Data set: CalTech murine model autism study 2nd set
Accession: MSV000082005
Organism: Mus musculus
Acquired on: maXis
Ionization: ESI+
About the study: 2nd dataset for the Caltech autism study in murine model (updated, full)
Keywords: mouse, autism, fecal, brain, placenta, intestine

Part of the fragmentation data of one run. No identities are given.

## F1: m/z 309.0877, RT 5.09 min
strong (>30%): 263.0818 309.0898
medium (5-30%): 180.0778 205.0756 206.0871 207.0902 234.0796 264.0847 281.0948 282.1008

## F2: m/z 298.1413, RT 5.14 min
strong (>30%): 163.9704 199.9883 217.9977 269.1209 296.1413
medium (5-30%): 95.0867 140.1413 181.9762 278.1264 287.1359

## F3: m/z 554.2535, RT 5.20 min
strong (>30%): 536.2386 552.2340 554.2599
medium (5-30%): 148.0039 500.2473 501.2549 518.2312 518.2573 534.2224 537.2450

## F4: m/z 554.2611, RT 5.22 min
strong (>30%): 500.2433 536.2418 552.2312
medium (5-30%): 148.0048 516.2184 518.2224 518.2585 534.2115 537.2386 537.2659

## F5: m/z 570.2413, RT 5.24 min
strong (>30%): 570.2399
medium (5-30%): 149.0140 226.0856 341.1098 372.7343 454.1875 523.2018 552.2272 553.2545 554.2659

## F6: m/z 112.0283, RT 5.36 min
strong (>30%): 112.0289
medium (5-30%): 84.0155 88.0229 93.0191 99.0222
weak (<5%): 100.0304

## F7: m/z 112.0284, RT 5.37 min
strong (>30%): 112.0288
medium (5-30%): 79.0178 84.0143 97.0094 99.0182 102.0280 106.0267 109.0238
weak (<5%): 107.1310

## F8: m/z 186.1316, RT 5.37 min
strong (>30%): 163.1148
medium (5-30%): 89.0436 93.0420 119.0020 119.9755 133.0318 145.1054 164.9839 181.1262 186.1319

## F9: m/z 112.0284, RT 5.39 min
strong (>30%): 93.0218 112.0285
medium (5-30%): 84.0163 106.0284
weak (<5%): 90.0163 99.0188

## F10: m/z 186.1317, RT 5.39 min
strong (>30%): 145.1042 163.1150 181.1252
medium (5-30%): 75.0273 134.9743 141.0602 142.0204 152.0689 164.1255 186.1303

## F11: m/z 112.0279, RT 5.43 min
strong (>30%): 93.0214 112.0291
medium (5-30%): 90.0142 99.0193

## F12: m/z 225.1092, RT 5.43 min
strong (>30%): 225.1122
medium (5-30%): 125.0239 149.9880 168.0257 182.9522 183.9542 185.0973 200.1032 200.9619 214.9993

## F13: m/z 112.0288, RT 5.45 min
strong (>30%): 93.0209 112.0291
medium (5-30%): 84.0121 99.0224 100.0371
weak (<5%): 75.0090 97.0231 102.0270 107.0124

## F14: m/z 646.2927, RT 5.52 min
strong (>30%): 554.2451 555.2502
medium (5-30%): 501.2161 518.2233 536.2324 556.2494 572.2555 573.2618
weak (<5%): 520.2282 574.2548

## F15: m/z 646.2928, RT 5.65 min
strong (>30%): 554.2438
medium (5-30%): 500.2163 518.2188 536.2352 555.2517 556.2428 572.2583
weak (<5%): 646.2990

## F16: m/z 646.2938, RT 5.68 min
strong (>30%): 554.2465 555.2515
medium (5-30%): 500.2203 518.2333 536.2363 556.2535 572.2556
weak (<5%): 573.2613 644.0033 646.2922

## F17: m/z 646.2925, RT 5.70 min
strong (>30%): 554.2474 555.2480
medium (5-30%): 500.2125 536.2390 556.2466 572.2559 646.2930
weak (<5%): 501.2174 518.2154

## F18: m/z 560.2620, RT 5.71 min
strong (>30%): 560.2651
medium (5-30%): 285.8433 457.2321 481.2996 498.6987 520.2377 524.2377 525.2467 557.2292 558.2394

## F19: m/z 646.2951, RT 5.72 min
strong (>30%): 554.2462 555.2505
medium (5-30%): 500.2141 536.2372 554.1818 556.2370 572.2555
weak (<5%): 518.2252 537.2432 573.2691

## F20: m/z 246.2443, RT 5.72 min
strong (>30%): 246.2408
medium (5-30%): 111.0840 117.0557 148.9914 191.0712 204.0767 205.0142 206.1173 219.1013 228.2306

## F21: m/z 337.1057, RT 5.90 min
strong (>30%): 337.1057
medium (5-30%): 115.0257 149.0137 151.1129 170.9931 243.9959 257.1896 289.1530 328.1704 335.2164

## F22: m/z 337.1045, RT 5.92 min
strong (>30%): 337.1052
medium (5-30%): 149.0227 159.1171 179.0685 193.0327 249.0520 264.1969 326.1554 335.0620 335.1475

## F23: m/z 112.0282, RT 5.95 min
strong (>30%): 93.0232 112.0284
medium (5-30%): 84.0139 99.0226 100.9905 103.0221 106.0299

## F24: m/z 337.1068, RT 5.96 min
strong (>30%): 337.1069
medium (5-30%): 134.1290 159.1087 162.1072 172.1343 221.1004 273.1445 292.1779 294.0453 335.2217

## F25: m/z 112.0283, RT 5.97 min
strong (>30%): 112.0288
medium (5-30%): 84.0120 93.0190 94.0217 103.0256 110.0171
weak (<5%): 92.9454

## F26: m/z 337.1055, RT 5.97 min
strong (>30%): 337.1065
medium (5-30%): 97.0647 113.0645 135.0827 188.0046 219.0981 243.1757 259.0948 272.1429 335.2296

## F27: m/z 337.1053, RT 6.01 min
strong (>30%): 337.1053
medium (5-30%): 83.0193 83.0873 174.1388 201.0094 265.0158 316.1702 317.2034 319.1083 335.2227

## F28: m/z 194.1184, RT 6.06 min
strong (>30%): 194.1207
medium (5-30%): 105.0721 130.9984 135.0083 135.0281 148.0760 167.0157 170.0725 175.1126 176.1025

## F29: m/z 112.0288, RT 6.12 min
strong (>30%): 112.0275
medium (5-30%): 90.0079 93.0183 98.0087 99.0219 106.0260

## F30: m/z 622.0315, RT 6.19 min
strong (>30%): 622.0276
medium (5-30%): 540.0038
weak (<5%): 232.9233 243.9428 244.9295 245.9428 248.9164 267.9395 290.9274 477.9905
